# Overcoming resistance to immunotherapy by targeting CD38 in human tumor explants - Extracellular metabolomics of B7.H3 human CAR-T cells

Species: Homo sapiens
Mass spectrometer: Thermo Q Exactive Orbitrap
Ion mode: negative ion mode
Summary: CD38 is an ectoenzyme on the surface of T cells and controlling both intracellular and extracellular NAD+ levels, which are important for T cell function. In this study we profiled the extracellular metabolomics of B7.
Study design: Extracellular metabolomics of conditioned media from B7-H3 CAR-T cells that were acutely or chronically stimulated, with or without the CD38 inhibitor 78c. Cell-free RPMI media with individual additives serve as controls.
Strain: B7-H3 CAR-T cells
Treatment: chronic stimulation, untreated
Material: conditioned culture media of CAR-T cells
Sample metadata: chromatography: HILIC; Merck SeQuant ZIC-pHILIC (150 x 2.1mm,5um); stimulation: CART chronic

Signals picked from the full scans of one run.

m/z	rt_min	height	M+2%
132.040	9.98	5.6e5	-
267.072	9.98	4.8e5	-
323.047	9.98	4.2e5	-
335.062	9.98	3.4e5	-
301.052	9.98	3.0e5	-
243.062	9.98	2.9e5	-
117.036	9.98	2.9e5	-
182.009	9.98	2.6e5	-
300.048	9.99	5.4e5	-
283.104	9.99	3.1e5	-
202.035	10.01	2.8e6	-
278.051	10.01	2.6e5	-
160.061	10.03	1.3e6	-
270.988	10.03	6.1e5	-
330.066	10.03	4.0e5	-
292.059	10.03	4.0e5	-
309.031	10.03	3.6e5	-
114.019	10.05	2.0e6	-
175.047	10.05	1.4e6	-
411.058	10.05	9.2e5	-
346.039	10.05	5.1e5	-
276.035	10.05	4.0e5	-
214.035	10.05	3.5e5	-
303.023	10.05	3.2e5	-
442.069	10.05	3.1e5	-
260.040	10.05	2.7e5	-
188.056	10.07	8.3e5	-
201.051	10.07	6.1e5	-
224.023	10.07	5.6e5	-
172.010	10.07	5.1e5	-
133.027	10.07	4.3e5	-
169.986	10.07	4.3e5	-
103.999	10.07	3.8e5	-
474.146	10.07	3.2e5	-
410.062	10.07	2.8e5	-
425.002	10.07	2.6e5	-
132.023	10.09	4.3e5	-
368.021	10.09	2.7e5	-
236.077	10.09	2.6e5	-
160.025	10.11	2.5e6	-
130.087	10.11	2.3e6	-
212.020	10.11	5.6e5	-
102.019	10.11	4.5e5	-
379.032	10.11	3.0e5	-
345.011	10.11	2.9e5	-
171.006	10.13	2.4e6	-
319.075	10.13	2.0e6	-
363.073	10.13	1.9e6	-
336.074	10.13	6.3e5	-
477.068	10.13	4.1e5	-
351.074	10.13	3.7e5	-
333.074	10.13	3.2e5	-
173.957	10.13	3.0e5	-
338.090	10.13	2.9e5	-
291.035	10.13	2.9e5	-
336.110	10.15	2.6e6	-
395.063	10.15	1.5e6	-
229.011	10.15	7.6e5	-
394.067	10.15	4.4e5	-
377.053	10.15	4.3e5	-
461.073	10.15	3.7e5	-
306.063	10.15	3.4e5	-
275.135	10.15	3.1e5	-
450.105	10.15	2.6e5	-
259.056	10.17	5.4e5	-
117.036	10.17	3.5e5	-
181.014	10.17	2.8e5	-
95.980	10.19	1.3e6	-
256.046	10.19	1.3e6	-
346.007	10.19	1.1e6	-
162.040	10.19	6.6e5	-
291.083	10.19	5.5e5	-
251.051	10.19	5.2e5	-
267.033	10.19	5.2e5	-
164.062	10.19	3.7e5	-
285.095	10.19	3.7e5	-
381.030	10.19	3.2e5	-
283.066	10.19	2.7e5	-
166.014	10.21	2.9e6	-
122.024	10.21	2.4e6	-
127.999	10.21	1.2e6	-
248.077	10.21	3.8e5	-
199.024	10.21	3.7e5	-
364.985	10.21	3.6e5	-
190.018	10.21	3.3e5	-
506.172	10.21	2.9e5	-
338.021	10.21	2.7e5	-
268.029	10.23	2.2e6	-
351.102	10.23	1.7e6	-
308.098	10.23	1.2e6	-
279.083	10.23	5.8e5	-
329.120	10.23	3.8e5	-
243.014	10.23	3.8e5	-
371.046	10.23	3.2e5	-
322.044	10.24	2.0e6	-
227.019	10.24	2.8e5	-
112.040	10.26	9.3e5	-
166.060	10.26	5.7e5	-
186.038	10.28	1.8e6	-
208.028	10.28	1.1e6	-
190.052	10.28	4.0e5	-
193.035	10.28	3.7e5	-
204.036	10.28	3.1e5	-
253.032	10.30	1.5e6	-
109.029	10.30	4.6e5	-
302.051	10.30	3.9e5	-
355.051	10.30	3.7e5	-
219.050	10.32	8.8e5	-
316.065	10.32	6.0e5	-
378.065	10.32	5.4e5	-
157.014	10.32	4.3e5	-
382.079	10.34	2.7e6	-
73.029	10.34	1.6e6	-
381.083	10.34	7.2e5	-
172.958	10.36	3.0e6	-
232.924	10.36	1.4e6	-
296.037	10.36	1.4e6	-
154.947	10.36	1.2e6	-
347.042	10.36	1.0e6	-
365.053	10.36	1.0e6	-
580.258	10.36	6.4e5	-
274.002	10.36	3.7e5	-
346.046	10.36	3.4e5	-
221.066	10.36	2.8e5	-
203.067	10.36	2.6e5	-
218.030	10.38	2.1e6	-
339.056	10.38	4.6e5	-
341.108	10.38	3.5e5	-
619.039	10.40	2.8e5	-
361.017	10.42	2.4e6	-
168.990	10.42	1.0e6	-
379.031	10.44	8.5e5	-
216.019	10.44	5.5e5	-
336.104	10.44	5.4e5	-
468.958	10.44	3.1e5	-
418.043	10.44	2.7e5	-
364.057	10.44	2.6e5	-
217.016	10.46	1.8e6	-
381.048	10.46	1.0e6	-
385.051	10.46	7.3e5	-
258.038	10.46	5.3e5	-
113.005	10.46	4.4e5	-
173.026	10.46	3.6e5	-
230.999	10.46	3.0e5	-
504.034	10.46	2.6e5	-
294.993	10.48	2.0e6	-
152.980	10.48	1.9e6	-
487.020	10.48	1.4e6	-
441.049	10.48	1.2e6	-
505.030	10.48	9.8e5	-
343.028	10.48	9.4e5	-
363.037	10.48	9.3e5	-
130.998	10.48	9.2e5	-
191.009	10.48	8.3e5	-
281.027	10.48	7.9e5	-
377.016	10.48	6.4e5	-
486.023	10.48	4.8e5	-
436.053	10.48	3.2e5	-
117.036	10.48	2.9e5	-
558.062	10.48	2.8e5	-
340.124	10.48	2.7e5	-
245.030	10.49	1.3e6	-
559.059	10.49	5.9e5	-
395.027	10.49	5.6e5	-
293.996	10.49	5.5e5	-
166.043	10.49	4.7e5	-
273.072	10.49	4.5e5	-
129.023	10.49	4.3e5	-
147.024	10.49	4.0e5	-
251.017	10.49	4.0e5	-
362.041	10.49	3.8e5	-
250.986	10.49	3.6e5	-
116.983	10.49	3.0e5	-
423.039	10.51	1.8e6	-
502.979	10.51	9.3e5	-
313.003	10.51	8.8e5	-
520.989	10.51	5.8e5	-
361.038	10.51	4.7e5	-
213.001	10.51	4.5e5	-
208.046	10.51	4.0e5	-
319.047	10.51	3.8e5	-
251.003	10.51	2.8e5	-
461.023	10.51	2.6e5	-
443.013	10.53	1.4e6	-
405.028	10.53	1.1e6	-
417.051	10.53	3.7e5	-
168.954	10.53	2.9e5	-
423.057	10.53	2.8e5	-
86.033	10.53	2.6e5	-
384.050	10.55	2.8e6	-
425.002	10.55	2.3e6	8
629.697	10.55	5.3e5	-
74.007	10.55	4.0e5	-
75.009	10.57	3.0e6	-
83.014	10.57	2.3e6	-
453.025	10.57	1.2e6	-
387.053	10.57	1.1e6	-
191.028	10.57	9.2e5	-
96.977	10.57	8.1e5	-
501.023	10.57	7.5e5	-
